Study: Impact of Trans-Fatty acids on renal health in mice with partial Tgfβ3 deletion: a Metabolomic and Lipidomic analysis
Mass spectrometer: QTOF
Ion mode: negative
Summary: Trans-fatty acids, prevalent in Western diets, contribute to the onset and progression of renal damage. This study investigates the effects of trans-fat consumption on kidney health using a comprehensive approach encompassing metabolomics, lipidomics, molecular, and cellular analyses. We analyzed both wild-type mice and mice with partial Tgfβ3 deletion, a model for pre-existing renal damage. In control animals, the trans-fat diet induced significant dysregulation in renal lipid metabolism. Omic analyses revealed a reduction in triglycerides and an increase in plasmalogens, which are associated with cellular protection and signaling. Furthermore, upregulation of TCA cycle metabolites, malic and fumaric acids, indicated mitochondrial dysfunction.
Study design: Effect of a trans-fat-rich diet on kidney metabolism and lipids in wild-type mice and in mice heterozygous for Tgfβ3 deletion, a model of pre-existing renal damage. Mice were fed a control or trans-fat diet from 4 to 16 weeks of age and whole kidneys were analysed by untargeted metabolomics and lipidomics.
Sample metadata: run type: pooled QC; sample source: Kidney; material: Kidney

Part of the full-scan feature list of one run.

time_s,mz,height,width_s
1701,219.951,1.7e3,16
1701,258.982,1.1e3,39
1701,113.941,1.1e3,22
1701,290.934,1.0e3,88
1702,248.884,1.6e3,97
1703,512.973,9.8e2,9
1704,439.889,1.2e3,109
1704,455.792,1.1e3,225
1704,556.814,1.0e3,21
1704,624.798,9.7e2,38
1705,879.088,1.1e3,50
1705,514.891,1.0e3,90
1706,482.814,1.8e3,671
1706,295.991,1.3e3,31
1706,738.949,9.8e2,74
1708,256.934,1.4e3,104
1709,152.899,1.5e3,140
1709,376.926,1.1e3,32
1709,337.872,9.7e2,7
1710,806.065,1.4e3,280
1711,162.933,1.1e3,11
1712,266.151,1.2e3,41
1713,336.877,2.1e3,8
1715,404.856,1.3e3,40
1716,337.205,1.1e3,78
1717,219.966,2.0e3,408
1717,349.903,1.1e3,40
1717,618.782,1.0e3,49
1718,489.825,1.1e3,12
1719,480.814,1.3e3,534
1719,413.001,1.1e3,6
1720,257.920,1.0e3,16
1720,164.837,1.0e3,76
1720,393.894,1.0e3,70
1721,310.859,1.2e3,149
1721,137.873,1.0e3,17
1721,478.823,9.9e2,50
1722,542.824,1.2e3,111
1722,262.911,1.2e3,137
1722,306.862,1.1e3,14
1723,229.917,1.0e3,78
1723,200.987,1.0e3,66
1724,148.948,1.4e3,15
1725,336.864,2.9e3,16
1725,398.882,1.0e3,62
1726,147.893,1.1e3,12
1726,724.951,9.7e2,73
1728,353.857,1.5e3,70
1728,620.779,1.2e3,309
1728,254.987,1.0e3,26
1728,556.815,1.0e3,7
1729,233.930,1.2e3,9
1729,88.934,1.1e3,68
1729,303.913,9.6e2,11
1730,162.933,1.4e3,31
1730,466.828,1.2e3,144
1730,344.979,1.2e3,32
1730,84.939,1.0e3,17
1730,398.879,9.9e2,21
1731,97.946,1.2e3,126
1731,681.058,1.1e3,233
1732,478.821,1.0e3,20
1732,662.962,1.0e3,33
1733,336.861,3.1e3,18
1733,556.814,1.1e3,127
1734,116.986,1.7e3,73
1734,523.779,1.1e3,52
1734,950.945,9.7e2,32
1736,815.100,1.1e3,7
1736,325.904,1.0e3,9
1738,236.947,1.0e3,27
1738,94.995,9.9e2,8
1739,233.931,1.3e3,7
1739,154.990,1.2e3,8
1739,56.944,1.1e3,26
1739,371.901,1.0e3,42
1741,291.884,1.2e3,35
1741,178.954,1.2e3,17
1741,148.950,1.2e3,7
1743,236.928,1.3e3,27
1743,824.944,9.9e2,80
1743,294.884,9.9e2,25
1744,384.862,1.4e3,560
1744,376.948,1.1e3,13
1745,170.911,1.4e3,71
1745,956.966,1.3e3,809
1745,404.858,1.1e3,32
1745,390.876,1.0e3,72
1746,188.946,1.9e3,50
1746,310.964,1.6e3,373
1746,662.962,1.1e3,56
1746,225.026,9.7e2,5
1747,188.933,2.1e3,28
1748,160.976,2.0e3,8
1748,171.875,1.5e3,128
1748,147.893,9.6e2,18
1749,294.993,3.8e3,302
1749,235.999,2.3e3,697
1749,484.831,1.2e3,39
1749,303.862,1.1e3,50
1749,323.898,1.1e3,17
1749,196.920,1.0e3,16
1750,350.860,1.7e3,401
1750,416.848,9.8e2,45
1751,328.845,1.0e3,17
1752,406.861,3.8e3,689
1752,330.952,1.4e3,4
1752,494.872,1.1e3,66
1752,57.962,1.1e3,33
1752,520.908,1.1e3,74
1753,367.903,1.2e3,49
1753,121.030,1.2e3,103
1753,91.022,1.1e3,55
1754,437.814,2.4e3,646
1754,213.916,1.8e3,363
1754,624.795,1.1e3,26
1754,184.921,1.1e3,39
1754,233.940,1.1e3,14
1754,954.103,1.1e3,298
1754,229.916,9.9e2,6
1754,291.888,9.8e2,5
1755,276.897,1.4e3,45
1755,305.914,1.1e3,48
1755,478.821,1.1e3,8
1755,257.919,1.0e3,20
1756,148.952,1.2e3,11
1756,191.001,1.1e3,49
1756,196.920,1.1e3,25
1760,330.895,1.1e3,48
1762,596.008,1.5e3,283
1762,392.883,1.3e3,45
1762,276.901,1.0e3,4
1762,888.937,9.8e2,21
1763,878.087,1.5e3,300
1763,162.934,1.1e3,4
1763,376.949,1.1e3,13
1764,489.827,1.4e3,424
1764,56.964,1.2e3,28
1764,309.861,1.0e3,10
1765,666.062,1.3e3,309
1765,297.901,1.2e3,188
1767,542.823,1.3e3,42
1767,376.944,1.0e3,8
1768,466.833,1.1e3,5
1769,367.904,9.7e2,19
1770,267.934,1.1e3,44
1771,291.884,1.4e3,16
1771,295.992,1.4e3,37
1771,880.085,1.1e3,303
1772,957.967,1.5e3,1007
1772,310.860,1.1e3,137
1772,233.940,1.0e3,8
1774,505.803,1.7e3,493
1774,339.875,1.4e3,426
1774,484.826,9.7e2,11
1775,321.894,1.2e3,82
1776,304.983,1.0e3,18
1777,393.894,1.2e3,12
1777,340.984,1.2e3,217
1777,418.846,9.8e2,14
1778,178.978,1.7e3,288
1778,219.951,1.7e3,32
1778,254.987,1.0e3,9
1779,305.865,1.5e3,5
1780,188.947,2.0e3,69
1780,166.923,1.2e3,65
1780,952.106,1.1e3,306
1780,116.929,1.1e3,34
1780,141.889,1.0e3,24
1780,257.920,9.8e2,52
1780,137.873,9.6e2,24
1781,137.900,2.1e3,407
1781,116.986,1.3e3,7
1781,61.989,1.1e3,86
1781,508.875,1.1e3,130
1781,376.927,1.0e3,17
1781,439.888,9.6e2,22
1782,1047.936,1.5e3,933
1782,170.988,1.3e3,115
1782,404.857,1.2e3,145
1783,299.935,3.1e3,293
1783,121.030,1.2e3,60
1783,351.906,1.2e3,121
1783,534.019,1.1e3,94
1783,308.907,9.8e2,21
1784,339.988,1.9e3,290
1784,301.932,1.3e3,299
1784,204.892,1.1e3,78
1784,84.939,1.0e3,35
1784,363.927,9.8e2,44
1784,191.001,9.8e2,33
1785,376.950,1.2e3,57
1785,444.014,1.1e3,15
1785,466.827,1.0e3,34
1786,290.933,1.2e3,36
1786,233.944,1.1e3,38
1787,530.866,1.2e3,464
1787,88.934,1.2e3,17
1787,267.934,1.2e3,73
1787,229.916,1.0e3,20
